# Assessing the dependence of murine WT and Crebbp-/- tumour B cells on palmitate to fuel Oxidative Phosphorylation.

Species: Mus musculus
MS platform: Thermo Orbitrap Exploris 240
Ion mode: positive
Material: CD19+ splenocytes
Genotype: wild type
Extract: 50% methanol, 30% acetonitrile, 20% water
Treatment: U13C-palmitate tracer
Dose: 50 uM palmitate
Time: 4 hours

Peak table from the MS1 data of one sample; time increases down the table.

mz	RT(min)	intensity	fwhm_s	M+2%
517.865	15.15	9.9e4	11	-
226.937	15.15	9.2e4	17	-
666.322	15.15	9.1e4	12	-
91.422	15.15	9.0e4	11	-
824.768	15.15	8.7e4	17	-
332.869	15.15	7.5e4	16	-
133.079	15.15	7.5e4	6	-
192.159	15.15	6.2e4	473	-
314.903	15.16	1.0e6	11	-
658.775	15.16	7.4e5	11	-
862.813	15.16	7.4e5	10	9
720.776	15.16	6.9e5	11	-
696.821	15.16	6.9e5	10	-
398.885	15.16	6.2e5	10	-
705.839	15.16	5.7e5	10	-
612.839	15.16	5.1e5	8	-
665.821	15.16	4.9e5	10	-
801.314	15.16	4.4e5	7	-
106.972	15.16	4.2e5	13	-
804.758	15.16	4.0e5	12	-
621.857	15.16	3.0e5	8	-
791.795	15.16	2.9e5	11	-
764.740	15.16	2.9e5	10	-
354.896	15.16	2.9e5	12	-
70.317	15.16	2.8e5	11	-
770.314	15.16	2.7e5	8	-
559.856	15.16	2.6e5	9	-
166.975	15.16	2.4e5	15	-
875.777	15.16	2.4e5	8	-
728.323	15.16	2.2e5	10	-
696.852	15.16	2.1e5	8	-
72.759	15.16	1.9e5	10	-
561.829	15.16	1.8e5	8	-
88.979	15.16	1.7e5	9	-
781.305	15.16	1.5e5	9	-
203.085	15.16	1.5e5	15	-
697.322	15.16	1.4e5	7	-
122.058	15.16	1.3e5	11	-
790.324	15.16	1.3e5	9	-
519.838	15.16	1.3e5	8	-
77.206	15.16	1.3e5	10	-
75.201	15.16	1.2e5	7	-
706.341	15.16	1.2e5	10	-
750.304	15.16	1.1e5	7	-
466.856	15.16	1.1e5	6	-
251.944	15.16	1.1e5	12	-
813.777	15.16	1.0e5	15	-
250.949	15.16	1.0e5	15	-
708.313	15.16	9.8e4	10	-
709.785	15.16	9.0e4	5	-
86.537	15.16	8.6e4	11	-
77.644	15.16	8.0e4	11	-
98.311	15.16	7.6e4	11	-
271.188	15.16	6.3e4	18	-
685.830	15.18	9.3e5	9	-
760.794	15.18	8.4e5	11	-
853.795	15.18	8.1e5	10	-
782.776	15.18	7.6e5	9	-
601.848	15.18	6.6e5	7	-
831.813	15.18	4.3e5	9	-
873.804	15.18	3.6e5	11	-
420.867	15.18	3.1e5	12	-
698.768	15.18	2.7e5	9	-
79.648	15.18	2.4e5	10	-
742.758	15.18	2.4e5	11	-
812.306	15.18	2.4e5	8	-
675.341	15.18	2.2e5	11	-
464.857	15.18	1.9e5	9	-
382.905	15.18	1.6e5	14	-
655.332	15.18	1.5e5	11	-
102.974	15.18	1.4e5	8	-
633.349	15.18	1.4e5	5	-
739.314	15.18	1.4e5	12	-
771.785	15.18	1.3e5	9	-
605.793	15.18	1.2e5	11	-
874.306	15.18	1.2e5	10	-
541.820	15.18	9.3e4	6	-
216.066	15.18	9.1e4	9	-
292.876	15.18	8.7e4	16	-
886.769	15.18	8.5e4	15	-
209.973	15.18	8.3e4	12	-
866.732	15.18	8.3e4	7	-
624.331	15.18	8.1e4	6	-
79.725	15.18	8.1e4	13	-
667.794	15.18	7.6e4	11	-
70.755	15.18	6.8e4	10	-
175.133	15.18	6.7e4	10	-
100.721	15.18	5.9e4	11	-
442.901	15.19	8.4e5	12	-
780.803	15.19	8.0e5	9	-
663.848	15.19	5.6e5	9	-
234.911	15.19	5.5e5	13	-
747.831	15.19	5.3e5	10	-
789.822	15.19	5.1e5	11	-
864.786	15.19	4.2e5	9	-
895.786	15.19	4.1e5	12	-
623.829	15.19	3.4e5	10	-
833.786	15.19	3.0e5	11	-
695.852	15.19	2.7e5	11	-
739.815	15.19	2.4e5	11	-
634.821	15.19	2.4e5	8	-
487.843	15.19	2.2e5	12	-
645.811	15.19	1.9e5	6	-
748.332	15.19	1.9e5	8	-
274.897	15.19	1.9e5	9	-
686.332	15.19	1.8e5	9	-
729.793	15.19	1.5e5	8	-
896.288	15.19	1.1e5	13	-
85.221	15.19	1.0e5	4	-
792.295	15.19	1.0e5	11	-
664.349	15.19	9.8e4	7	-
817.722	15.19	9.3e4	11	-
707.812	15.21	3.8e5	11	-
590.857	15.21	3.6e5	10	-
168.951	15.21	3.3e5	7	-
171.149	15.21	2.7e5	271	-
718.803	15.21	2.3e5	11	-
854.297	15.21	2.2e5	11	-
539.847	15.21	2.0e5	12	-
759.824	15.21	1.9e5	11	-
728.823	15.21	1.4e5	10	-
770.815	15.21	1.4e5	13	-
832.315	15.21	1.4e5	12	-
740.785	15.21	9.9e4	14	-
700.798	15.21	9.5e4	12	-
855.767	15.21	9.1e4	12	-
656.803	15.21	8.5e4	8	-
719.305	15.21	8.0e4	7	-
823.297	15.22	1.8e5	11	-
128.959	15.22	1.5e5	17	-
886.799	15.22	1.2e5	10	-
644.340	15.22	1.2e5	4	-
591.358	15.22	6.9e4	6	-
316.921	15.22	6.8e4	13	-
234.928	15.24	2.9e5	15	-
128.948	15.24	2.5e5	5	-
168.953	15.24	1.6e5	10	-
292.908	15.24	1.1e5	20	-
250.178	15.24	1.0e5	21	-
406.203	15.24	8.3e4	12	-
286.928	15.24	7.4e4	18	-
316.188	15.24	7.2e4	30	-
84.081	15.25	6.3e4	7	-
402.016	15.25	4.9e4	5	-
266.897	15.27	7.4e4	6	-
128.934	15.29	1.1e5	6	-
72.081	15.29	4.1e4	24	-
128.957	15.30	4.5e5	15	-
261.121	15.30	6.0e4	12	-
865.287	15.30	4.3e4	6	-
212.087	15.32	5.4e4	25	-
144.982	15.32	5.1e4	42	-
120.972	15.32	4.2e4	10	-
122.006	15.33	4.0e4	17	-
112.087	15.35	8.7e5	5	-
830.781	15.36	5.8e4	5	-
90.091	15.38	3.9e5	269	-
819.791	15.38	9.9e4	5	-
777.799	15.38	8.3e4	6	-
850.790	15.38	7.1e4	7	-
892.782	15.38	6.9e4	5	-
808.799	15.39	8.0e4	7	-
735.808	15.39	7.7e4	5	-
861.781	15.39	7.6e4	5	-
682.826	15.39	6.5e4	6	-
693.816	15.39	6.1e4	4	-
766.808	15.39	5.8e4	5	-
746.800	15.39	5.0e4	5	-
816.787	15.41	1.4e5	5	-
212.088	15.41	1.2e5	8	-
838.768	15.41	8.6e4	5	-
754.786	15.41	7.1e4	6	-
724.817	15.41	6.0e4	7	-
704.808	15.41	4.8e4	6	-
651.826	15.41	4.8e4	4	-
701.804	15.41	4.0e4	4	-
396.849	15.42	2.9e5	7	-
462.820	15.42	2.1e5	7	-
732.804	15.42	1.6e5	5	-
440.838	15.42	1.6e5	7	-
648.822	15.42	1.5e5	7	-
502.839	15.42	1.4e5	7	-
670.804	15.42	1.4e5	6	-
564.839	15.42	1.4e5	7	-
480.857	15.42	1.4e5	7	-
586.821	15.42	1.3e5	6	-
524.821	15.42	1.0e5	7	-
568.785	15.42	9.0e4	6	-
608.803	15.42	9.0e4	7	-
692.786	15.42	8.2e4	7	-
630.786	15.42	7.2e4	7	-
774.795	15.42	7.1e4	4	-
626.840	15.42	6.5e4	7	-
714.768	15.42	6.2e4	7	-
785.786	15.42	6.1e4	4	-
743.795	15.42	6.0e4	5	-
546.803	15.42	5.8e4	7	-
793.772	15.42	4.9e4	7	-
796.777	15.42	4.2e4	4	-
290.884	15.44	8.5e5	7	-
